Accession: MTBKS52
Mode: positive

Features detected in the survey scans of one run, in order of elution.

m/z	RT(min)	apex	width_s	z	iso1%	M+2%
806.328	14.26	5.6e1	9	1	49	-
561.297	14.26	3.4e1	6	-	-	-
562.306	14.26	3.3e1	4	-	-	-
273.075	14.26	2.7e1	5	-	-	-
653.728	14.26	1.5e1	4	-	-	-
1009.432	14.26	1.4e1	9	-	-	-
767.330	14.27	6.6e1	6	-	-	-
726.397	14.27	1.6e1	3	-	-	-
253.172	14.27	1.5e1	5	-	-	-
1193.640	14.27	6.6e1	4	1	63	31
317.199	14.27	4.6e1	8	-	-	-
893.389	14.27	3.3e1	6	-	-	-
632.372	14.27	2.7e1	7	-	-	-
585.371	14.27	1.6e1	6	-	-	-
673.372	14.28	7.2e1	7	1	32	-
894.397	14.28	3.1e1	6	-	-	-
299.192	14.28	2.4e1	6	-	-	-
167.107	14.28	2.3e1	6	-	-	-
181.123	14.28	2.2e1	6	-	-	-
491.148	14.28	1.7e1	3	-	-	-
245.219	14.29	5.4e1	9	-	-	-
565.371	14.29	4.0e1	4	-	-	-
313.260	14.29	3.9e1	4	-	-	-
381.229	14.29	2.1e1	4	-	-	-
598.365	14.30	3.9e1	7	-	-	-
654.373	14.30	2.9e1	4	-	-	-
417.224	14.31	5.3e1	9	-	-	-
574.368	14.31	4.6e1	7	-	-	-
635.373	14.31	4.3e1	7	-	-	-
140.998	14.31	4.2e1	8	-	-	-
377.256	14.31	2.4e1	5	-	-	-
1024.351	14.31	1.7e1	3	-	-	-
594.555	14.31	1.4e1	6	-	-	-
578.157	14.32	3.9e1	11	-	-	-
660.415	14.32	3.1e1	2	-	-	-
411.200	14.32	3.0e1	3	-	-	-
1022.389	14.32	2.7e1	4	-	-	-
457.208	14.32	2.1e1	14	-	-	-
917.464	14.32	1.7e1	6	-	-	-
270.588	14.32	3.3e1	4	-	-	-
638.608	14.32	1.3e1	3	-	-	-
186.986	14.33	3.0e1	4	-	-	-
145.960	14.33	2.3e1	4	-	-	-
511.695	14.33	1.4e1	3	-	-	-
110.023	14.34	2.3e1	29	-	-	-
145.957	14.34	2.2e1	9	-	-	-
304.969	14.35	1.7e1	3	-	-	-
184.985	14.36	6.2e1	13	-	-	-
639.084	14.36	3.4e1	13	-	-	-
241.887	14.36	1.5e1	6	-	-	-
966.468	14.37	4.3e1	9	1	81	-
302.963	14.38	3.7e1	4	-	-	-
566.529	14.38	1.7e1	5	-	-	-
117.966	14.38	1.5e1	8	-	-	-
536.149	14.38	3.1e1	12	-	-	-
484.250	14.39	2.8e1	11	-	-	-
271.590	14.40	2.2e1	5	-	-	-
223.984	14.40	2.1e1	6	-	-	-
607.130	14.40	1.7e1	4	-	-	-
511.187	14.41	3.7e1	7	-	-	-
186.976	14.41	2.7e1	7	-	-	-
561.376	14.41	1.7e1	3	-	-	-
540.160	14.42	7.6e1	8	-	-	-
542.153	14.42	4.0e1	4	-	-	-
617.370	14.42	2.8e1	5	-	-	-
291.600	14.42	2.7e1	9	-	-	-
466.407	14.42	2.0e1	6	-	-	-
304.957	14.42	1.8e1	6	-	-	-
270.590	14.43	4.1e1	22	-	-	-
112.521	14.43	3.5e1	28	-	-	-
522.459	14.43	1.4e1	4	-	-	-
290.597	14.44	5.3e1	11	-	-	-
243.876	14.44	3.6e1	5	-	-	-
512.190	14.44	2.7e1	3	-	-	-
641.072	14.44	2.6e1	8	-	-	-
142.989	14.44	1.8e1	8	-	-	-
578.151	14.45	3.3e1	3	-	-	-
502.695	14.45	2.1e1	6	-	-	-
539.653	14.45	1.6e1	10	-	-	-
313.900	14.45	1.6e1	5	-	-	-
917.456	14.45	1.6e1	4	-	-	-
686.075	14.45	1.4e1	4	-	-	-
115.970	14.46	2.2e1	9	-	-	-
606.560	14.46	1.5e1	4	-	-	-
1023.378	14.48	3.7e1	8	-	-	-
291.597	14.48	3.5e1	3	-	-	-
608.574	14.48	1.6e1	7	-	-	-
374.286	14.48	1.5e1	6	-	-	-
271.084	14.49	6.9e1	7	-	-	-
302.965	14.49	3.9e1	5	-	-	-
417.226	14.49	3.4e1	3	-	-	-
485.254	14.49	3.3e1	4	-	-	-
182.962	14.49	3.2e1	7	-	-	-
513.196	14.49	1.7e1	4	-	-	-
552.511	14.49	1.5e1	4	-	-	-
314.269	14.49	4.6e1	10	-	-	-
263.230	14.49	1.6e1	7	-	-	-
272.081	14.49	1.5e1	4	-	-	-
101.015	14.50	1.4e1	8	-	-	-
987.434	14.51	5.6e1	18	-	-	-
290.601	14.51	5.0e1	4	2	33	-
142.993	14.51	1.7e1	6	-	-	-
522.467	14.51	1.7e1	7	-	-	-
608.574	14.51	1.6e1	7	-	-	-
723.425	14.52	4.8e1	7	-	-	-
989.451	14.52	2.9e1	11	-	-	-
543.169	14.53	3.5e1	7	-	-	-
501.314	14.53	1.4e1	4	-	-	-
705.407	14.54	5.0e1	7	-	-	-
947.446	14.54	2.8e1	4	1	40	-
512.708	14.54	1.7e1	3	-	-	-
615.363	14.54	1.5e1	4	-	-	-
1021.376	14.54	5.0e1	18	-	-	-
1025.388	14.54	2.2e1	6	-	-	-
917.428	14.54	2.1e1	3	-	-	-
606.548	14.54	1.8e1	3	-	-	-
312.250	14.55	5.3e1	15	-	-	-
290.597	14.55	5.1e1	18	-	-	-
485.255	14.55	3.8e1	6	-	-	-
518.426	14.55	2.1e1	3	-	-	-
990.469	14.55	1.5e1	5	-	-	-
113.969	14.56	1.5e1	6	-	-	-
111.524	14.57	5.5e1	26	-	-	-
1023.374	14.57	4.6e1	10	-	-	-
502.197	14.57	3.2e1	7	-	-	-
1022.390	14.57	2.9e1	3	-	-	-
101.513	14.57	1.4e1	10	-	-	-
641.298	14.57	1.3e1	7	-	-	-
987.456	14.58	5.5e1	3	-	-	-
511.202	14.58	4.1e1	4	-	-	-
399.177	14.58	1.6e1	3	-	-	-
292.106	14.58	1.5e1	5	-	-	-
570.299	14.58	1.4e1	6	-	-	-
989.465	14.59	3.3e1	9	-	-	-
450.240	14.59	2.8e1	4	-	-	-
284.899	14.59	2.4e1	13	-	-	-
457.215	14.59	1.4e1	3	-	-	-
967.476	14.60	6.3e1	16	1	54	-
512.205	14.60	3.4e1	4	-	-	-
639.081	14.60	3.4e1	5	-	-	-
145.959	14.60	2.3e1	11	-	-	-
511.691	14.60	2.0e1	6	-	-	-
606.556	14.60	1.8e1	5	-	-	-
966.450	14.60	4.4e1	9	-	-	-
352.300	14.60	3.7e1	4	-	-	-
685.088	14.60	3.1e1	3	-	-	-
271.086	14.61	6.2e1	13	-	-	-
537.163	14.61	4.3e1	13	-	-	-
186.979	14.61	3.0e1	4	-	-	-
1022.369	14.61	2.9e1	9	-	-	-
534.465	14.61	1.4e1	4	-	-	-
527.207	14.62	2.7e1	3	-	-	-
304.957	14.62	2.0e1	6	-	-	-
482.460	14.62	1.7e1	5	-	-	-
540.496	14.62	1.6e1	6	-	-	-
969.481	14.62	1.6e1	3	-	-	-
1023.393	14.63	4.2e1	5	-	-	-
291.597	14.63	3.2e1	4	-	-	-
497.277	14.64	4.3e1	11	-	-	-
503.185	14.64	1.7e1	5	-	-	-
314.265	14.65	5.9e1	13	-	-	-
724.333	14.65	4.7e1	4	-	-	-
782.208	14.65	2.2e1	3	-	-	-
829.444	14.65	1.5e1	4	-	-	-
245.876	14.65	1.3e1	5	-	-	-
636.251	14.65	4.4e1	4	-	-	-
780.216	14.65	3.9e1	4	-	-	-
388.123	14.65	3.6e1	4	-	-	-
989.440	14.65	3.4e1	11	1	46	-
223.983	14.65	3.1e1	6	-	-	-
1318.547	14.65	2.6e1	3	-	-	-
1141.443	14.65	2.3e1	5	1	61	-
949.461	14.65	1.6e1	6	-	-	-
141.986	14.66	4.1e1	9	-	-	-
367.608	14.66	3.8e1	5	-	-	-
352.306	14.66	2.9e1	2	-	-	-
337.262	14.66	1.9e1	5	-	-	-
1025.388	14.66	1.9e1	4	-	-	-
271.585	14.66	1.8e1	4	-	-	-
620.576	14.66	1.6e1	4	-	-	-
687.075	14.66	1.4e1	10	-	-	-
617.375	14.67	4.4e1	4	-	-	-
705.324	14.67	3.4e1	3	-	-	-
624.286	14.67	3.4e1	6	-	-	-
725.327	14.67	2.3e1	3	-	-	-
506.442	14.67	2.2e1	8	-	-	-
580.552	14.67	2.2e1	3	-	-	-
739.351	14.67	2.1e1	3	-	-	-
589.219	14.67	2.1e1	3	-	-	-
625.781	14.67	2.0e1	5	-	-	-
383.170	14.68	5.4e1	8	-	-	-
140.997	14.68	4.8e1	16	-	-	-
547.368	14.68	3.8e1	4	-	-	-
538.159	14.68	2.8e1	5	-	-	-
1173.604	14.68	1.4e1	4	-	-	-
312.248	14.69	4.3e1	7	-	-	-
599.375	14.69	3.8e1	3	-	-	-
617.365	14.69	3.6e1	5	-	-	-
536.150	14.69	3.2e1	5	-	-	-
269.174	14.69	2.0e1	4	-	-	-
